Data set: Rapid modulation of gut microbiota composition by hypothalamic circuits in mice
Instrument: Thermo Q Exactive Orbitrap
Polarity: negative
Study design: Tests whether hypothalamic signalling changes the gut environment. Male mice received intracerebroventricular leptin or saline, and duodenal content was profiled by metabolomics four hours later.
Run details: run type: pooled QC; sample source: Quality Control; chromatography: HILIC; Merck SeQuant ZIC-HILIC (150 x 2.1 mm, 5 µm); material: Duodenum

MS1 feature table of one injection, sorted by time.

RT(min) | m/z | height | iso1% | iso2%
20.74 | 168.8370 | 3.4e4 | - | -
20.79 | 187.1095 | 5.2e4 | - | -
20.79 | 378.9184 | 4.7e4 | - | -
20.79 | 84.9437 | 4.5e4 | - | -
20.79 | 354.9577 | 3.8e4 | - | -
20.85 | 91.0273 | 4.5e5 | - | -
20.85 | 198.9083 | 5.2e4 | - | -
20.85 | 82.9466 | 3.4e4 | - | -
20.90 | 68.9958 | 3.2e5 | - | -
20.90 | 201.1250 | 5.4e4 | - | -
20.90 | 327.2330 | 4.4e4 | - | -
20.90 | 185.0575 | 4.2e4 | - | -
20.90 | 62.9853 | 3.4e4 | - | -
20.90 | 177.0414 | 2.8e4 | - | -
20.96 | 147.0311 | 4.1e4 | - | -
20.96 | 159.0674 | 3.7e4 | - | -
20.96 | 176.8442 | 2.6e4 | - | -
21.06 | 156.0676 | 5.1e4 | - | -
21.12 | 155.8753 | 3.8e4 | - | -
21.17 | 187.0985 | 5.6e4 | - | -
21.17 | 134.0506 | 2.9e4 | - | -
21.17 | 400.2792 | 2.9e4 | - | -
21.17 | 160.0414 | 2.7e4 | - | -
21.28 | 178.9213 | 3.8e4 | - | -
21.33 | 91.0275 | 4.2e5 | - | -
21.33 | 228.9992 | 1.3e5 | - | -
21.33 | 142.9829 | 5.5e4 | - | -
21.38 | 104.0363 | 8.3e4 | - | -
21.38 | 229.0060 | 7.5e4 | - | -
21.38 | 96.0100 | 5.3e4 | - | -
21.38 | 183.8493 | 5.0e4 | - | -
21.38 | 248.8873 | 4.4e4 | - | -
21.38 | 180.0676 | 2.8e4 | - | -
21.38 | 264.9344 | 2.7e4 | - | -
21.44 | 103.0410 | 1.1e5 | - | -
21.44 | 375.2754 | 6.0e4 | - | -
21.44 | 394.8912 | 3.0e4 | - | -
21.49 | 121.0307 | 1.5e5 | - | -
21.49 | 217.8781 | 3.6e4 | - | -
21.49 | 128.8793 | 3.1e4 | - | -
21.49 | 173.0577 | 2.8e4 | - | -
21.54 | 146.9733 | 6.5e4 | - | -
21.54 | 187.8728 | 4.5e4 | - | -
21.54 | 214.9542 | 3.9e4 | - | -
21.54 | 423.2749 | 3.7e4 | - | -
21.54 | 241.9897 | 3.4e4 | - | -
21.60 | 90.9810 | 4.2e5 | - | -
21.60 | 118.9053 | 5.2e4 | - | -
21.60 | 73.9708 | 3.6e4 | - | -
21.60 | 144.9246 | 3.5e4 | - | -
21.65 | 182.9803 | 9.1e4 | - | -
21.65 | 187.8532 | 5.4e4 | - | -
21.65 | 126.0210 | 4.8e4 | - | -
21.70 | 116.9085 | 4.2e4 | - | -
21.70 | 172.9423 | 3.1e4 | - | -
21.76 | 91.0286 | 3.1e5 | - | -
21.76 | 265.8768 | 4.4e4 | - | -
21.76 | 159.9664 | 4.4e4 | - | -
21.76 | 206.9225 | 3.9e4 | - | -
21.76 | 299.9193 | 2.5e4 | - | -
21.81 | 84.9912 | 5.3e4 | - | -
21.81 | 315.8336 | 4.2e4 | - | -
21.81 | 216.8842 | 3.6e4 | - | -
21.86 | 403.3067 | 6.1e4 | - | -
21.86 | 132.0314 | 4.1e4 | - | -
21.86 | 179.9038 | 2.5e4 | - | -
21.97 | 180.9739 | 2.2e5 | - | -
21.97 | 292.8962 | 4.2e4 | - | -
22.03 | 91.0225 | 4.6e4 | - | -
22.03 | 165.8376 | 3.6e4 | - | -
22.03 | 266.9250 | 3.4e4 | - | -
22.08 | 91.0279 | 4.3e5 | - | -
22.08 | 90.9820 | 2.2e5 | - | -
22.08 | 91.0175 | 1.1e5 | - | -
22.08 | 129.0326 | 4.4e4 | - | -
22.08 | 130.9935 | 3.5e4 | - | -
22.08 | 216.8841 | 3.5e4 | - | -
22.14 | 90.9937 | 1.7e5 | - | -
22.14 | 214.8751 | 4.4e4 | - | -
22.14 | 198.9083 | 3.3e4 | - | -
22.19 | 144.0677 | 6.0e4 | - | -
22.19 | 218.8767 | 4.3e4 | - | -
22.29 | 88.9886 | 4.9e4 | - | -
22.29 | 780.4079 | 4.3e4 | - | -
22.35 | 91.0275 | 4.4e5 | - | -
22.35 | 275.9060 | 8.2e4 | - | -
22.40 | 102.0206 | 2.7e5 | - | -
22.40 | 116.0367 | 1.9e5 | - | -
22.40 | 197.8086 | 1.8e5 | - | -
22.40 | 165.0427 | 1.2e5 | - | -
22.40 | 134.0506 | 5.3e4 | - | -
22.40 | 192.0674 | 5.3e4 | - | -
22.40 | 119.0362 | 5.3e4 | - | -
22.40 | 181.0378 | 4.5e4 | - | -
22.40 | 295.2281 | 4.3e4 | - | -
22.40 | 189.8706 | 4.1e4 | - | -
22.40 | 147.0311 | 3.7e4 | - | -
22.40 | 169.0881 | 3.0e4 | - | -
22.46 | 75.0090 | 5.1e5 | - | -
22.46 | 255.8222 | 2.2e5 | - | -
22.46 | 257.8191 | 2.0e5 | - | -
22.46 | 195.8116 | 1.4e5 | - | -
22.46 | 199.8056 | 7.1e4 | - | -
22.46 | 187.0985 | 5.9e4 | - | -
22.46 | 453.2859 | 5.7e4 | - | -
22.46 | 289.0675 | 5.5e4 | - | -
22.46 | 219.0149 | 5.0e4 | - | -
22.46 | 197.0676 | 4.0e4 | - | -
22.46 | 265.8772 | 3.8e4 | - | -
22.46 | 236.9539 | 3.8e4 | - | -
22.46 | 450.2861 | 3.0e4 | - | -
22.46 | 145.0883 | 3.0e4 | - | -
22.51 | 91.0271 | 3.8e5 | - | -
22.51 | 258.9157 | 1.4e5 | - | -
22.51 | 104.0363 | 9.1e4 | - | -
22.51 | 94.9726 | 7.0e4 | - | -
22.51 | 115.0161 | 6.2e4 | - | -
22.51 | 187.8532 | 6.1e4 | - | -
22.51 | 96.9611 | 6.1e4 | - | -
22.51 | 214.8918 | 3.2e4 | - | -
22.51 | 155.0476 | 3.1e4 | - | -
22.51 | 210.9321 | 3.0e4 | - | -
22.51 | 190.0189 | 2.8e4 | - | -
22.57 | 92.0107 | 1.1e5 | - | -
22.57 | 174.8296 | 6.7e4 | - | -
22.57 | 142.9829 | 6.4e4 | - | -
22.57 | 96.0100 | 6.3e4 | - | -
22.57 | 113.0258 | 6.0e4 | - | -
22.57 | 201.1252 | 5.7e4 | - | -
22.57 | 217.8781 | 5.2e4 | - | -
22.57 | 216.8849 | 4.0e4 | - | -
22.57 | 98.0254 | 3.5e4 | - | -
22.62 | 90.9818 | 4.0e5 | - | -
22.62 | 195.8559 | 1.1e5 | - | -
22.62 | 182.9806 | 8.4e4 | - | -
22.62 | 316.9481 | 3.9e4 | - | -
22.62 | 180.0675 | 2.5e4 | - | -
22.67 | 170.8343 | 1.9e5 | - | -
22.67 | 197.8529 | 1.4e5 | - | -
22.67 | 168.8372 | 1.4e5 | - | -
22.67 | 172.8312 | 1.1e5 | - | -
22.67 | 182.8975 | 5.1e4 | - | -
22.67 | 313.0984 | 4.7e4 | - | -
22.67 | 187.1095 | 4.1e4 | - | -
22.67 | 243.0622 | 3.9e4 | - | -
22.67 | 286.9695 | 2.7e4 | - | -
22.73 | 199.8507 | 6.6e4 | - | -
22.73 | 238.9320 | 5.1e4 | - | -
22.73 | 191.8629 | 4.5e4 | - | -
22.73 | 292.9865 | 4.0e4 | - | -
22.73 | 333.9382 | 3.4e4 | - | -
22.78 | 199.8876 | 5.6e4 | - | -
22.78 | 316.8747 | 5.3e4 | - | -
22.78 | 159.0675 | 4.9e4 | - | -
22.78 | 135.9221 | 4.9e4 | - | -
22.78 | 327.2334 | 4.2e4 | - | -
22.84 | 158.9797 | 8.3e4 | - | -
22.84 | 343.8940 | 4.5e4 | - | -
22.84 | 423.2751 | 3.9e4 | - | -
22.84 | 185.8462 | 3.4e4 | - | -
22.89 | 90.9813 | 4.4e5 | - | -
22.89 | 216.8851 | 4.4e4 | - | -
22.89 | 266.9248 | 3.0e4 | - | -
22.89 | 195.9067 | 2.9e4 | - | -
22.89 | 171.9874 | 2.9e4 | - | -
22.95 | 91.9907 | 7.8e4 | - | -
22.95 | 178.9213 | 4.0e4 | - | -
22.95 | 139.8739 | 2.8e4 | - | -
23.00 | 117.0571 | 5.9e4 | - | -
23.00 | 159.9662 | 3.5e4 | - | -
23.05 | 228.9991 | 1.8e5 | - | -
23.05 | 88.0045 | 5.1e4 | - | -
23.11 | 128.9343 | 5.7e5 | - | -
23.11 | 128.9609 | 2.3e5 | - | -
23.11 | 182.9977 | 1.0e5 | - | -
23.11 | 92.0351 | 8.1e4 | - | -
23.11 | 213.9114 | 6.2e4 | - | -
23.11 | 403.3070 | 5.2e4 | - | -
23.11 | 116.9085 | 4.5e4 | - | -
23.11 | 192.9596 | 3.1e4 | - | -
23.16 | 92.9287 | 7.7e4 | - | -
23.16 | 156.0676 | 5.6e4 | - | -
23.16 | 187.9350 | 5.3e4 | - | -
23.16 | 88.9886 | 5.0e4 | - | -
23.21 | 91.0278 | 4.0e5 | - | -
23.21 | 248.9605 | 1.0e5 | - | -
23.21 | 130.0521 | 1.0e5 | - | -
23.21 | 104.9551 | 6.8e4 | - | -
23.21 | 172.9422 | 3.6e4 | - | -
23.21 | 255.9219 | 2.7e4 | - | -
23.27 | 94.0121 | 6.6e4 | - | -
23.27 | 214.9541 | 4.3e4 | - | -
23.27 | 159.0786 | 3.8e4 | - | -
23.27 | 135.9722 | 3.0e4 | - | -
23.32 | 182.9863 | 2.7e5 | - | -
23.32 | 182.9800 | 8.3e4 | - | -
23.32 | 132.0315 | 5.1e4 | - | -
23.32 | 210.9322 | 3.4e4 | - | -
23.32 | 179.9038 | 3.3e4 | - | -
23.32 | 450.2861 | 2.9e4 | - | -
23.32 | 173.0576 | 2.5e4 | - | -
23.37 | 174.0029 | 3.4e5 | - | -
23.37 | 204.9251 | 8.6e4 | - | -
23.37 | 194.0829 | 5.5e4 | - | -
23.37 | 125.0368 | 3.6e4 | - | -
23.43 | 173.9664 | 3.6e4 | - | -
23.43 | 73.9707 | 2.8e4 | - | -
23.48 | 119.0362 | 5.1e4 | - | -
23.48 | 155.8753 | 4.5e4 | - | -
23.48 | 155.0473 | 3.6e4 | - | -
23.48 | 160.0625 | 2.9e4 | - | -
23.53 | 315.8334 | 3.4e4 | - | -
23.53 | 185.0574 | 3.1e4 | - | -
23.59 | 224.9998 | 8.7e4 | - | -
23.59 | 282.9405 | 3.2e4 | - | -
23.59 | 247.9175 | 2.8e4 | - | -
23.64 | 90.9825 | 1.5e5 | - | -
23.64 | 313.2384 | 7.0e4 | - | -
23.64 | 187.1094 | 5.2e4 | - | -
23.64 | 162.9835 | 4.4e4 | - | -
23.69 | 91.0275 | 4.6e5 | - | -
23.75 | 148.9198 | 7.9e4 | - | -
23.75 | 262.9114 | 5.3e4 | - | -
23.75 | 93.0102 | 4.2e4 | - | -
23.80 | 194.9250 | 1.8e5 | - | -
23.80 | 146.9245 | 1.7e5 | - | -
23.80 | 260.9160 | 1.1e5 | - | -
23.80 | 136.8958 | 5.4e4 | - | -
23.80 | 114.9911 | 5.0e4 | - | -
23.80 | 137.0468 | 4.6e4 | - | -
23.85 | 192.9296 | 4.6e5 | - | -
23.85 | 216.8816 | 1.4e5 | - | -
23.85 | 209.9197 | 1.3e5 | - | -
23.85 | 228.9049 | 8.6e4 | - | -
23.85 | 115.0413 | 6.6e4 | - | -
23.85 | 270.9351 | 5.3e4 | - | -
23.85 | 171.0786 | 4.0e4 | - | -
23.85 | 246.8951 | 3.5e4 | - | -
23.85 | 148.9400 | 3.3e4 | - | -
23.91 | 226.9097 | 2.6e5 | - | -
23.91 | 247.8925 | 1.3e5 | - | -
23.91 | 328.9039 | 6.0e4 | - | -
23.91 | 195.8561 | 5.1e4 | - | -
23.91 | 269.0878 | 3.3e4 | - | -
23.96 | 90.9806 | 4.3e5 | - | -
23.96 | 137.0368 | 5.6e4 | - | -
23.96 | 115.0162 | 3.9e4 | - | -
24.01 | 190.9503 | 5.4e4 | - | -
24.01 | 155.8754 | 4.7e4 | - | -
24.01 | 134.0506 | 3.7e4 | - | -
24.01 | 245.9024 | 3.5e4 | - | -
24.01 | 143.0362 | 2.9e4 | - | -
24.07 | 122.0260 | 1.2e5 | - | -
24.07 | 277.9064 | 5.7e4 | - | -
24.07 | 343.8936 | 4.4e4 | - | -
24.07 | 193.8550 | 3.8e4 | - | -
24.12 | 211.9143 | 1.1e5 | - | -
24.17 | 90.9851 | 6.9e4 | - | -
24.17 | 194.0830 | 4.5e4 | - | -
24.17 | 244.8967 | 4.4e4 | - | -
24.17 | 192.0676 | 4.2e4 | - | -
24.17 | 130.0884 | 3.9e4 | - | -
24.17 | 140.0366 | 3.5e4 | - | -
24.23 | 265.9504 | 8.0e4 | - | -
24.23 | 104.0363 | 5.2e4 | - | -
24.23 | 265.8773 | 4.3e4 | - | -
24.28 | 63.9925 | 7.5e4 | - | -
24.28 | 245.9034 | 3.9e4 | - | -
24.34 | 249.8919 | 4.4e4 | - | -
24.39 | 157.0129 | 3.1e5 | - | -
24.39 | 164.9283 | 3.8e4 | - | -
24.39 | 163.9146 | 3.4e4 | - | -
24.39 | 188.8588 | 2.8e4 | - | -
24.44 | 182.9975 | 1.0e5 | - | -
24.55 | 175.0259 | 2.7e4 | - | -
24.60 | 90.9814 | 4.5e5 | - | -
24.66 | 112.0417 | 3.7e4 | - | -
24.66 | 132.0314 | 3.6e4 | - | -
24.71 | 94.9726 | 6.7e4 | - | -
24.76 | 91.0278 | 4.5e5 | - | -
24.76 | 68.9958 | 3.4e5 | - | -
24.76 | 146.9732 | 7.6e4 | - | -
24.76 | 82.9465 | 4.0e4 | - | -
24.76 | 333.9381 | 3.4e4 | - | -
24.76 | 148.9400 | 2.7e4 | - | -
24.76 | 316.9481 | 2.6e4 | - | -
24.82 | 317.8307 | 6.2e4 | - | -
24.82 | 130.0885 | 5.5e4 | - | -
24.82 | 191.8629 | 4.0e4 | - | -
24.82 | 328.9034 | 3.7e4 | - | -
24.82 | 147.9714 | 3.1e4 | - | -
24.82 | 265.8508 | 3.1e4 | - | -
24.87 | 91.0239 | 5.1e4 | - | -
24.87 | 147.0310 | 3.6e4 | - | -
24.87 | 157.9718 | 3.3e4 | - | -
24.92 | 131.0725 | 8.2e4 | - | -
24.92 | 242.8995 | 4.3e4 | - | -
24.92 | 119.0362 | 3.7e4 | - | -
24.92 | 192.8563 | 3.6e4 | - | -
24.92 | 241.9895 | 2.9e4 | - | -
24.98 | 183.8492 | 4.2e4 | - | -
24.98 | 159.9874 | 3.7e4 | - | -
24.98 | 84.0097 | 3.7e4 | - | -
25.03 | 138.8613 | 3.5e4 | - | -
25.03 | 175.9821 | 2.8e4 | - | -
25.08 | 209.9496 | 1.5e5 | - | -
25.08 | 182.9972 | 1.2e5 | - | -
25.08 | 182.9808 | 9.2e4 | - | -
25.08 | 157.8844 | 6.9e4 | - | -
25.08 | 178.9214 | 5.4e4 | - | -
25.08 | 219.8459 | 3.8e4 | - | -
25.08 | 135.9722 | 3.8e4 | - | -
25.08 | 129.0318 | 3.3e4 | - | -
25.14 | 91.0276 | 4.3e5 | - | -
25.14 | 229.0059 | 1.1e5 | - | -
25.14 | 187.8690 | 7.4e4 | - | -
25.14 | 94.0121 | 7.0e4 | - | -
25.14 | 184.9030 | 4.1e4 | - | -
25.14 | 190.8555 | 3.2e4 | - | -
25.14 | 153.0317 | 3.2e4 | - | -
25.19 | 82.9466 | 4.0e4 | - | -
25.19 | 467.3011 | 3.6e4 | - | -
25.19 | 139.0049 | 3.5e4 | - | -
25.24 | 217.8780 | 7.8e4 | - | -
25.24 | 183.0563 | 3.0e4 | - | -
25.30 | 220.9625 | 4.0e4 | - | -
25.40 | 188.9500 | 7.9e4 | - | -
25.46 | 91.0283 | 3.8e5 | - | -
25.46 | 182.9863 | 3.2e5 | - | -
25.51 | 90.9815 | 3.8e5 | - | -
25.56 | 191.8632 | 5.0e4 | - | -
25.56 | 226.0653 | 4.4e4 | - | -
25.56 | 164.9581 | 4.0e4 | - | -
25.56 | 188.8586 | 3.8e4 | - | -
25.56 | 146.0293 | 3.7e4 | - | -
25.56 | 134.0506 | 3.7e4 | - | -
25.62 | 182.9807 | 1.4e5 | - | -
25.62 | 229.0053 | 1.0e5 | - | -
25.62 | 210.8678 | 6.8e4 | - | -
25.62 | 113.0257 | 5.8e4 | - | -
25.62 | 292.8961 | 5.0e4 | - | -
25.62 | 238.9320 | 4.3e4 | - | -
25.62 | 181.0377 | 3.8e4 | - | -
25.62 | 155.0474 | 3.8e4 | - | -
25.62 | 390.8543 | 3.7e4 | - | -
25.62 | 187.1094 | 3.5e4 | - | -
25.67 | 240.9024 | 1.3e5 | - | -
25.67 | 142.9829 | 7.5e4 | - | -
25.67 | 248.8871 | 5.5e4 | - | -
25.67 | 272.9118 | 4.4e4 | - | -
25.67 | 163.9092 | 4.0e4 | - | -
25.67 | 115.0161 | 3.9e4 | - | -
25.67 | 192.0673 | 3.5e4 | - | -
25.67 | 245.9029 | 3.4e4 | - | -
25.72 | 186.8984 | 4.6e5 | - | -
25.72 | 122.8956 | 3.2e5 | - | -
25.72 | 129.0570 | 2.1e5 | - | -
25.72 | 172.8311 | 9.4e4 | - | -
25.72 | 126.0210 | 6.5e4 | - | -
25.72 | 148.0450 | 4.3e4 | - | -
25.72 | 172.9423 | 4.2e4 | - | -
25.72 | 366.9846 | 4.1e4 | - | -
25.72 | 143.0361 | 3.9e4 | - | -
25.72 | 201.1250 | 3.7e4 | - | -
25.78 | 68.9958 | 4.7e5 | - | -
25.78 | 197.8528 | 1.3e5 | - | -
25.78 | 214.8916 | 6.9e4 | - | -
25.78 | 199.8505 | 6.9e4 | - | -
25.78 | 313.0984 | 4.8e4 | - | -
25.78 | 219.0149 | 3.8e4 | - | -
25.83 | 192.8563 | 5.5e4 | - | -
25.83 | 159.9874 | 2.9e4 | - | -
25.88 | 170.8342 | 2.1e5 | - | -
25.88 | 163.8739 | 1.3e5 | - | -
25.88 | 90.9926 | 8.3e4 | - | -
25.88 | 188.9338 | 5.6e4 | - | -
25.88 | 459.8565 | 3.3e4 | - | -
25.88 | 244.8968 | 3.2e4 | - | -
25.88 | 154.9294 | 3.0e4 | - | -
25.94 | 91.0277 | 3.7e5 | - | -
25.94 | 182.9977 | 1.5e5 | - | -
25.94 | 239.9039 | 1.5e5 | - | -
25.94 | 146.9731 | 8.1e4 | - | -
25.94 | 403.3070 | 3.2e4 | - | -
25.99 | 146.9398 | 2.1e5 | - | -
25.99 | 188.8956 | 1.6e5 | - | -
25.99 | 235.9266 | 8.5e4 | - | -
25.99 | 213.9173 | 7.2e4 | - | -
25.99 | 88.0045 | 5.6e4 | - | -
25.99 | 193.0361 | 3.9e4 | - | -
25.99 | 147.0311 | 3.8e4 | - | -
26.04 | 212.8853 | 4.6e5 | - | -
26.04 | 168.8880 | 3.0e5 | - | -
26.04 | 168.8372 | 1.2e5 | - | -
26.04 | 124.8923 | 1.1e5 | - | -
26.04 | 195.8559 | 9.5e4 | - | -
26.04 | 63.9925 | 7.8e4 | - | -
26.04 | 184.9030 | 5.7e4 | - | -
26.04 | 343.8937 | 4.9e4 | - | -
26.04 | 114.0208 | 4.4e4 | - | -
